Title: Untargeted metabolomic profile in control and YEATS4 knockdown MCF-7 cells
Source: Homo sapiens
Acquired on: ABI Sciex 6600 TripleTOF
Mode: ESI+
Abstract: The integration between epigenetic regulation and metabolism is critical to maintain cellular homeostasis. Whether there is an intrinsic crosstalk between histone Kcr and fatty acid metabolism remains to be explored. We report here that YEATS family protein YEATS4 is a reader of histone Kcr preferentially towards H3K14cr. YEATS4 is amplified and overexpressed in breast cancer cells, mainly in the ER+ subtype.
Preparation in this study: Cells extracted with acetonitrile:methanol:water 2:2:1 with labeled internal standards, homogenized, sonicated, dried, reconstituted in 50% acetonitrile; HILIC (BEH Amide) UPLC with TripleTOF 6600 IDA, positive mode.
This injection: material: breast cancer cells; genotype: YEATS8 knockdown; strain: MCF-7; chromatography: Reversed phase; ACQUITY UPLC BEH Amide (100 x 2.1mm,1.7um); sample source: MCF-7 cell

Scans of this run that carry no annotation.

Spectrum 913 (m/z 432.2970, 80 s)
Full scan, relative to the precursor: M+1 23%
LARGE [above 40% of base peak]: [89.061 133.087]
MEDIUM [10-40%]: [177.118 45.035]
SMALL [below 10%]: [415.286 87.049 175.099 184.078 243.089 285.247 371.233 83.060 121.088 131.076 135.091 136.067 139.994 140.148]

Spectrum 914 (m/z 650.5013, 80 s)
LARGE [above 40% of base peak]: [184.078]
MEDIUM [10-40%]: [650.509]
SMALL [below 10%]: [82.072 125.002 133.094 185.084 443.833]

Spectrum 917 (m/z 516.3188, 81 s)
LARGE [above 40% of base peak]: [143.021 144.025 499.300 133.091]
MEDIUM [10-40%]: [89.060 87.046 111.044 115.020 131.072 155.075 177.122 99.045 117.096 127.044 129.060 130.163 141.065 146.933]

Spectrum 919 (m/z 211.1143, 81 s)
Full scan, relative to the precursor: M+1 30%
LARGE [above 40% of base peak]: [211.115 70.067 86.063 98.065 114.064 152.075]
MEDIUM [10-40%]: [58.069 68.049 148.088 57.070 79.055 81.057 134.064 161.079 183.092 192.045 194.095 148.904]

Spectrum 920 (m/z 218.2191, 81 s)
LARGE [above 40% of base peak]: [145.081]
MEDIUM [10-40%]: [147.056 118.067 144.084]
SMALL [below 10%]: [173.078 146.063 91.058 130.070 157.077 57.070 128.056 156.045 44.048 70.066 74.029 88.081 104.053 218.220]

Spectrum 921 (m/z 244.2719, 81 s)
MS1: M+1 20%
LARGE [above 40% of base peak]: [130.068]
MEDIUM [10-40%]: [57.070 145.086 71.086 41.039 44.051 62.060 74.027 85.105 147.063 244.272]
SMALL [below 10%]: [43.058 64.096 75.000 85.948 101.955 107.095 117.064]

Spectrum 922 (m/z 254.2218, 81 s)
LARGE [above 40% of base peak]: [87.044 103.076 125.101 51.061 59.050 70.048 83.092 90.886 109.065 124.069 130.067 180.067 180.943 186.053 195.901 244.022 158.081 162.028]

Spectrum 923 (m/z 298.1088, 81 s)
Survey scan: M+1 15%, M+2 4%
LARGE [above 40% of base peak]: [136.066]
SMALL [below 10%]: [61.011]

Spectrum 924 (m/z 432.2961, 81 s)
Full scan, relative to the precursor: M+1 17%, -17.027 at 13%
LARGE [above 40% of base peak]: [136.064]
MEDIUM [10-40%]: [89.061 133.091 45.034]
SMALL [below 10%]: [177.119 75.031 87.046 119.037 145.035 415.267]

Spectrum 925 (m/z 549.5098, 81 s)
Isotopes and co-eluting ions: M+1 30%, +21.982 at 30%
LARGE [above 40% of base peak]: [549.518]
MEDIUM [10-40%]: [71.091 81.070 85.103 95.087 111.123 149.134 239.244 246.165 278.809 377.332 57.993 76.958 89.064 92.872 99.098 107.009 109.103]

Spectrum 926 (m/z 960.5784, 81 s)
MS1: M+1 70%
LARGE [above 40% of base peak]: [298.106]
MEDIUM [10-40%]: [960.565 263.883 403.786 549.511 557.084 953.148 124.019 150.864 157.835 164.090 197.055 203.246 227.069 244.923 248.842 270.917 293.049]

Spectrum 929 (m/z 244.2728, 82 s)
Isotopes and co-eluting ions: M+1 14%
LARGE [above 40% of base peak]: [57.072 130.070 71.087 62.061]
MEDIUM [10-40%]: [43.055 44.049 144.072 85.101 244.270]
SMALL [below 10%]: [41.041 45.035 83.088 55.020 74.024 81.076 96.046 117.064 143.060]

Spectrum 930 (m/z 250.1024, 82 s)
LARGE [above 40% of base peak]: [136.066]
MEDIUM [10-40%]: [101.061]
SMALL [below 10%]: [43.020 67.018 97.029 59.051]

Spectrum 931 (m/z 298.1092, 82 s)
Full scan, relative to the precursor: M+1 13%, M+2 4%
LARGE [above 40% of base peak]: [136.066]
SMALL [below 10%]: [61.012 75.027]

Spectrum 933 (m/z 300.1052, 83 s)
LARGE [above 40% of base peak]: [136.068]
MEDIUM [10-40%]: [63.009 137.069]
SMALL [below 10%]: [89.063 138.075 45.035 77.026 69.035 97.030 119.041 147.029 282.295]

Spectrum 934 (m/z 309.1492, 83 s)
LARGE [above 40% of base peak]: [193.112 117.040 175.106]
MEDIUM [10-40%]: [136.068 83.052 122.078 123.080 219.133 57.072 59.057 81.047 98.063 110.068 124.093 138.072 147.029 149.083 150.061]

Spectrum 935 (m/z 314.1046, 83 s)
LARGE [above 40% of base peak]: [136.064 97.030]
MEDIUM [10-40%]: [164.063 70.066 141.109 143.021 178.079]
SMALL [below 10%]: [61.014 92.062 161.035 169.103 193.113 220.095 250.103 252.134 103.026 109.100 122.077]

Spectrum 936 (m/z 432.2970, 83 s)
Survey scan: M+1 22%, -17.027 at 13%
LARGE [above 40% of base peak]: [89.063 133.089]
MEDIUM [10-40%]: [45.035 177.122]
SMALL [below 10%]: [415.272 87.047 73.063 51.074 131.070 142.966 178.078 195.124 221.151 371.247]

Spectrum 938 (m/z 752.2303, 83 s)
LARGE [above 40% of base peak]: [184.080]
MEDIUM [10-40%]: [611.525 693.467]
SMALL [below 10%]: [569.472 86.098]

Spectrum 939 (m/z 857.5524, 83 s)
LARGE [above 40% of base peak]: [752.556]
MEDIUM [10-40%]: [184.076 611.511 693.485]
SMALL [below 10%]: [262.058 327.665 450.684 569.495 821.532 151.903 173.022 182.879 185.090 228.146 313.291 342.696 349.974 388.306]

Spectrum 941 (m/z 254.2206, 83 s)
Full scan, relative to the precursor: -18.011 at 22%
LARGE [above 40% of base peak]: [87.046 59.051 73.031]
MEDIUM [10-40%]: [57.073 67.059 69.048 81.074 82.048 83.052 96.079 114.098 117.067 118.062 126.904 136.081 152.080 210.071 218.162]

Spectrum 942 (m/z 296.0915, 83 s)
LARGE [above 40% of base peak]: [164.097]
MEDIUM [10-40%]: [149.028]
SMALL [below 10%]: [136.068 87.046 150.080 59.051]

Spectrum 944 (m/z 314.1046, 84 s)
LARGE [above 40% of base peak]: [136.066 97.029]
MEDIUM [10-40%]: [164.061 70.067]
SMALL [below 10%]: [91.059 141.102 57.067 60.044 86.991 95.091 103.027 135.117 137.065 149.078 161.047 178.080 188.087 231.021]

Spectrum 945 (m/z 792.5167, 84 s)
LARGE [above 40% of base peak]: [651.560 184.078]
SMALL [below 10%]: [649.549]

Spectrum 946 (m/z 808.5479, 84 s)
LARGE [above 40% of base peak]: [184.080]
SMALL [below 10%]: [185.080]

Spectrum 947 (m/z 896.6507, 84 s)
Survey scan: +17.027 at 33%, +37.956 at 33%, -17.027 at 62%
LARGE [above 40% of base peak]: [808.617]
MEDIUM [10-40%]: [184.080]
SMALL [below 10%]: [896.653]

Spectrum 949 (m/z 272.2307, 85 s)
LARGE [above 40% of base peak]: [62.061 57.071 75.026 95.088 69.072]
MEDIUM [10-40%]: [71.089 208.207 81.074 83.090 85.102 44.051 67.055 93.074 111.120 121.108 123.121 43.054 55.054]

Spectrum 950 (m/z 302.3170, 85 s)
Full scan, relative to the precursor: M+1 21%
LARGE [above 40% of base peak]: [284.306 60.051 136.068]
MEDIUM [10-40%]: [67.057 95.091 138.065 254.303 57.070 69.076 79.055 81.072 83.087 85.032 97.104 101.050 109.107 129.057 137.063]

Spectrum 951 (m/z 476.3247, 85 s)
LARGE [above 40% of base peak]: [133.092 89.064 45.034]
MEDIUM [10-40%]: [177.124 135.084 175.097 327.213 416.074 459.284]
SMALL [below 10%]: [149.969 151.056 161.104 162.986 165.089 166.096 176.909 179.079 184.086]

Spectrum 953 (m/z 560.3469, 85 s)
LARGE [above 40% of base peak]: [388.306 543.325 560.346 103.042 133.091]
MEDIUM [10-40%]: [72.984 82.069 84.103 87.044 89.065 105.073 112.127 124.083 143.018 148.927 153.158 154.983 174.137]

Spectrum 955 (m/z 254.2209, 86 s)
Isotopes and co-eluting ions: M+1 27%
LARGE [above 40% of base peak]: [87.047 55.054 93.075 57.072 59.050 69.071 79.059 81.071 103.070 124.949 139.117 146.081 166.036 194.077 209.177]
MEDIUM [10-40%]: [121.074 122.839 123.082]

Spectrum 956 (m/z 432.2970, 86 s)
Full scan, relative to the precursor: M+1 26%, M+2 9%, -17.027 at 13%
LARGE [above 40% of base peak]: [89.063 133.089]
MEDIUM [10-40%]: [45.035 177.117]
SMALL [below 10%]: [221.149 415.269 91.078 179.112 184.080 371.247]

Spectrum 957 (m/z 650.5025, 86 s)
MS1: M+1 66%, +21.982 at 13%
LARGE [above 40% of base peak]: [184.080]
SMALL [below 10%]: [133.087]

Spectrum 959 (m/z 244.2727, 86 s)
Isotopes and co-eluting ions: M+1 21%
LARGE [above 40% of base peak]: [43.055 57.071 62.062 71.089 85.105 44.049 130.066]
MEDIUM [10-40%]: [244.274 41.039]
SMALL [below 10%]: [55.058 58.069 58.998 69.071 74.022 86.039 99.117 107.091 113.039]

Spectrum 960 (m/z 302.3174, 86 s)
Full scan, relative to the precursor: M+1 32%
LARGE [above 40% of base peak]: [95.087 60.050 83.087 284.317 67.055 69.067 136.073 137.069 198.231 244.274 254.294]
MEDIUM [10-40%]: [57.068 75.050 85.103 87.041 88.077 91.121 97.104]

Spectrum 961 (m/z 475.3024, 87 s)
LARGE [above 40% of base peak]: [339.296 133.091 135.120 184.072 193.039 458.336]
MEDIUM [10-40%]: [47.053 80.054 109.098 114.077 117.111 121.141 137.002 150.136 151.049 155.021 155.154 166.814]

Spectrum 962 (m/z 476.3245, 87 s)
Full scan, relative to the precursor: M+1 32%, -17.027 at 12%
LARGE [above 40% of base peak]: [133.092 89.060]
MEDIUM [10-40%]: [177.115 45.034 459.287 221.149 476.324]
SMALL [below 10%]: [137.009 179.112 239.159 250.101 277.152 371.228 135.084 149.079 151.097 161.062 163.017]

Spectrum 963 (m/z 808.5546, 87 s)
LARGE [above 40% of base peak]: [184.080]
SMALL [below 10%]: [185.078]

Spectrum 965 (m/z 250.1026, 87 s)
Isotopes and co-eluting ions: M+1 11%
LARGE [above 40% of base peak]: [136.066]
SMALL [below 10%]: [119.038]

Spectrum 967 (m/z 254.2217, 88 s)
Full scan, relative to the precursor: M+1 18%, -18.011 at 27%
LARGE [above 40% of base peak]: [87.048]
MEDIUM [10-40%]: [59.050 69.073 93.072 45.034 57.072 81.047 83.087 95.090 158.086 55.055 67.055 71.086 73.028 79.059 82.045 89.059 105.069]

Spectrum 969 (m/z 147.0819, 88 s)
LARGE [above 40% of base peak]: [88.042 60.046]
MEDIUM [10-40%]: [70.031 43.018 64.928 102.058]
SMALL [below 10%]: [44.050 85.032 87.057 130.054 84.048 91.055 113.029 119.063 42.037 92.057 105.959 118.053]

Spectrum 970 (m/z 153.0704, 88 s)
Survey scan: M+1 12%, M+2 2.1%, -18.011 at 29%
LARGE [above 40% of base peak]: [107.063 80.052]
MEDIUM [10-40%]: [65.040 135.058]
SMALL [below 10%]: [92.051 44.014 90.036 53.040 108.047 118.032]

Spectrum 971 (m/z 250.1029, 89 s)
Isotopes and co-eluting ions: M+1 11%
LARGE [above 40% of base peak]: [136.066]
SMALL [below 10%]: [67.019]

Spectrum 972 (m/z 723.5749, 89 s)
LARGE [above 40% of base peak]: [136.063]
MEDIUM [10-40%]: [184.080 186.085 185.088 582.484]
SMALL [below 10%]: [92.042 119.037 187.084 261.814 298.922 474.660 663.397 179.854 193.905 195.040 215.107 217.103 223.059]

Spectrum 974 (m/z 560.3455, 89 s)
LARGE [above 40% of base peak]: [388.309 155.077 543.328 59.051 87.050 89.068 133.099 168.853 173.087 222.786 224.811 225.018 225.247 226.771 227.164 265.172 283.188 296.105]

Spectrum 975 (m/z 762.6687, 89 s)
LARGE [above 40% of base peak]: [184.078 621.516]
MEDIUM [10-40%]: [185.082 186.085]

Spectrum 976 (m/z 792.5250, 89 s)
LARGE [above 40% of base peak]: [651.563 184.078]
MEDIUM [10-40%]: [762.617]
SMALL [below 10%]: [621.512 185.088 733.513 775.595]

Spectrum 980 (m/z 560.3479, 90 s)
LARGE [above 40% of base peak]: [177.111 543.331 133.091 103.040 111.046 388.314 459.296 499.307]
MEDIUM [10-40%]: [99.045 131.076 134.124 140.089 155.079 162.141 166.932 173.022 177.856 179.975]

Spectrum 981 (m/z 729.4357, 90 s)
LARGE [above 40% of base peak]: [184.078]
MEDIUM [10-40%]: [185.082]
SMALL [below 10%]: [588.530]

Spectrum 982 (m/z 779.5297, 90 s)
LARGE [above 40% of base peak]: [184.078]
MEDIUM [10-40%]: [185.084]
SMALL [below 10%]: [729.552 638.535]

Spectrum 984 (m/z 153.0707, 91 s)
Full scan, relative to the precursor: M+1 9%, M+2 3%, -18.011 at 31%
LARGE [above 40% of base peak]: [107.063]
MEDIUM [10-40%]: [80.052 135.060]
SMALL [below 10%]: [65.039 92.051 53.041 108.048 44.013 90.036]

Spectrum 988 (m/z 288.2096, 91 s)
LARGE [above 40% of base peak]: [88.076 67.055 106.090 69.072 184.211 55.055 81.074 97.104]
MEDIUM [10-40%]: [42.035 43.059 44.053 57.072 60.044 61.029 70.065 71.088 72.086 83.088]

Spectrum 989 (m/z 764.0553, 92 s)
LARGE [above 40% of base peak]: [623.528]
MEDIUM [10-40%]: [184.080]
SMALL [below 10%]: [622.518 764.057 339.301 186.083 185.084]

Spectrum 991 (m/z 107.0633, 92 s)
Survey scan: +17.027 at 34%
LARGE [above 40% of base peak]: [77.042]
MEDIUM [10-40%]: [53.041 80.053 51.028]
SMALL [below 10%]: [79.055 81.036 54.042 55.021 63.024 66.041 92.041 42.947 45.035 47.017 50.017 59.003 65.039 67.031]

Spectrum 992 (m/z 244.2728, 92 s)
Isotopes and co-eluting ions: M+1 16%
LARGE [above 40% of base peak]: [57.071 62.061 71.087 44.049]
MEDIUM [10-40%]: [43.056 130.070 85.103 41.039]
SMALL [below 10%]: [74.025]

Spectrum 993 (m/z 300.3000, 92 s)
LARGE [above 40% of base peak]: [136.064]
MEDIUM [10-40%]: [282.285]
SMALL [below 10%]: [137.066 56.051 264.273 252.277 63.006 69.071 83.085 95.087 67.057 81.069 97.104 119.037 55.056 71.087 77.023 82.070]

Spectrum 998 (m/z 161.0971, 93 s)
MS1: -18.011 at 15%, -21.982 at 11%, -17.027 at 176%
LARGE [above 40% of base peak]: [84.046]
MEDIUM [10-40%]: [56.050]
SMALL [below 10%]: [41.039]

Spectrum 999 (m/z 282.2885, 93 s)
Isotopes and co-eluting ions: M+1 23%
LARGE [above 40% of base peak]: [84.045 57.073 59.049 123.083 264.278 56.054 67.055 79.055 81.071 87.049 95.086 97.102 124.082]
MEDIUM [10-40%]: [45.035 70.070 71.091 80.049 117.075]

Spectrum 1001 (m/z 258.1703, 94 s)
LARGE [above 40% of base peak]: [70.066 144.086]
SMALL [below 10%]: [115.088]

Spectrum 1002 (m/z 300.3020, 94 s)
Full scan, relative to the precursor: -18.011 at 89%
LARGE [above 40% of base peak]: [136.063]
MEDIUM [10-40%]: [282.290 252.277 264.276]
SMALL [below 10%]: [55.055 137.069 81.070 95.088 56.051 138.070 83.088 69.071 67.058 89.061 79.058 63.006 93.072 57.074]

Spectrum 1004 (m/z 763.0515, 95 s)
LARGE [above 40% of base peak]: [184.078]
MEDIUM [10-40%]: [185.084 186.080 622.511 621.509]
SMALL [below 10%]: [86.098 125.002 187.086 731.581]

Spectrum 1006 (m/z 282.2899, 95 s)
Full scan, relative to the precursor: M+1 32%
LARGE [above 40% of base peak]: [136.064 55.056 56.051 59.050 67.055 79.057 151.033 152.035 223.979]
MEDIUM [10-40%]: [43.054 57.073 69.070 81.074 83.088 95.088 114.097 122.075 123.083]

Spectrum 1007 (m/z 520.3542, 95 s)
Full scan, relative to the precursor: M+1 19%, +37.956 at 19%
LARGE [above 40% of base peak]: [133.089 89.063]
MEDIUM [10-40%]: [177.120 503.335 45.035]
SMALL [below 10%]: [87.045 117.094 131.075 175.103 221.153 265.170 51.901 142.848 147.070 159.068 178.117 236.956 245.217]

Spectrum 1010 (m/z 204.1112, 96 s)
LARGE [above 40% of base peak]: [133.052 131.072 58.995 132.049]
MEDIUM [10-40%]: [86.990 55.056 158.088 81.070 100.115 130.070 159.067 73.012 44.049]
SMALL [below 10%]: [76.021 79.055 57.990 83.089 88.023]

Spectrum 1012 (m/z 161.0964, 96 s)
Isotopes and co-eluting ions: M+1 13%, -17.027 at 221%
LARGE [above 40% of base peak]: [84.046]
MEDIUM [10-40%]: [56.050]
SMALL [below 10%]: [41.039]

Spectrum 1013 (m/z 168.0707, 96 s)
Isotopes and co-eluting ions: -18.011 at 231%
LARGE [above 40% of base peak]: [94.066 150.059 122.061 67.055]
MEDIUM [10-40%]: [106.067 53.040]
SMALL [below 10%]: [84.046 93.062 65.041 79.058 95.050 41.038 45.034 77.042 81.033 43.019 148.047 168.073]

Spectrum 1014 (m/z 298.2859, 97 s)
LARGE [above 40% of base peak]: [136.066]
SMALL [below 10%]: [61.012 75.028]

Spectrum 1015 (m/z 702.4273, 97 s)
LARGE [above 40% of base peak]: [184.080]
SMALL [below 10%]: [561.512 136.068]

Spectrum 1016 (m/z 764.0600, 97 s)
LARGE [above 40% of base peak]: [184.080 623.526 702.535]
MEDIUM [10-40%]: [764.059 186.086 622.508 185.079]
SMALL [below 10%]: [339.296 86.100 561.495 731.589 125.001 153.082 187.084 222.097 417.314 433.877 512.250]

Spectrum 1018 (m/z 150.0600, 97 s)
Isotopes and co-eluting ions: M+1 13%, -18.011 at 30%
LARGE [above 40% of base peak]: [94.066 67.055 65.040]
MEDIUM [10-40%]: [66.044 53.039 95.050 41.039 77.040 122.066 106.067 93.059 61.011 109.015]
SMALL [below 10%]: [70.066 107.076 108.084 42.036 79.057]

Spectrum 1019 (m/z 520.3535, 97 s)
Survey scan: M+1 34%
LARGE [above 40% of base peak]: [89.061 133.089]
MEDIUM [10-40%]: [177.117 503.326 45.035 221.143]
SMALL [below 10%]: [131.075 87.049 309.200 415.270 459.294 175.099 117.095 159.106 203.956 231.126 262.140 265.186]

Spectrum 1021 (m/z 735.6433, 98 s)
LARGE [above 40% of base peak]: [184.080]
MEDIUM [10-40%]: [185.084 186.086]
SMALL [below 10%]: [187.090 86.098]

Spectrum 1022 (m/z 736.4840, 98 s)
LARGE [above 40% of base peak]: [595.496 184.080]
MEDIUM [10-40%]: [186.086 185.081]
SMALL [below 10%]: [311.267 187.086 86.101 126.008 328.277]

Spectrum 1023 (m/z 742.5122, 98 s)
LARGE [above 40% of base peak]: [601.541 184.080]
SMALL [below 10%]: [683.430 595.500 736.593 86.097 480.332 599.533]
